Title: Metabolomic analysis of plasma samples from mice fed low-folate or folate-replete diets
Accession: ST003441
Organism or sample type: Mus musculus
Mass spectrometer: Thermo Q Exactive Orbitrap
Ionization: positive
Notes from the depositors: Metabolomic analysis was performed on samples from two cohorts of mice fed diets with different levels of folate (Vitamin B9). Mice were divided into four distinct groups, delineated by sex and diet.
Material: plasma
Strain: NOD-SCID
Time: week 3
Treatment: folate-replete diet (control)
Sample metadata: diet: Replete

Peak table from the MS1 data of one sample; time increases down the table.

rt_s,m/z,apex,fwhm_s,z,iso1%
587,445.164,2.9e5,15,-,-
587,150.076,2.1e5,7,-,-
587,157.061,1.5e5,8,-,-
587,168.033,1.4e5,7,-,-
587,119.058,1.4e5,6,-,-
587,212.079,1.1e5,6,-,-
587,173.117,1.0e5,13,-,-
587,156.138,1.0e5,9,-,-
587,272.150,8.9e4,7,-,-
587,173.137,8.5e4,8,-,-
589,215.094,3.8e5,131,-,-
589,423.182,2.7e5,21,-,-
589,79.043,2.6e5,8,-,-
589,270.064,2.5e5,9,-,-
589,332.038,2.4e5,9,-,-
589,175.108,2.3e5,9,-,-
589,101.035,2.3e5,8,-,-
589,899.918,2.0e5,18,2,62
589,92.046,2.0e5,8,-,-
589,161.128,1.4e5,13,-,-
589,889.928,1.4e5,7,-,-
589,384.115,1.3e5,5,-,-
589,367.164,1.2e5,11,-,-
589,261.121,1.0e5,13,-,-
589,909.906,1.0e5,9,-,-
590,310.056,5.3e5,11,-,-
590,600.283,3.5e5,20,-,-
590,212.015,2.3e5,6,-,-
591,70.065,6.1e5,5,-,-
591,216.063,2.1e5,11,-,-
591,808.580,1.3e5,20,-,-
591,238.045,1.3e5,12,-,-
591,270.148,1.2e5,24,-,-
592,871.925,2.3e5,9,-,-
593,89.055,5.6e5,11,-,-
593,198.075,2.0e5,14,-,-
593,205.086,1.7e5,40,-,-
593,138.053,1.3e5,21,-,-
593,434.334,1.1e5,8,-,-
595,192.024,3.8e5,7,-,-
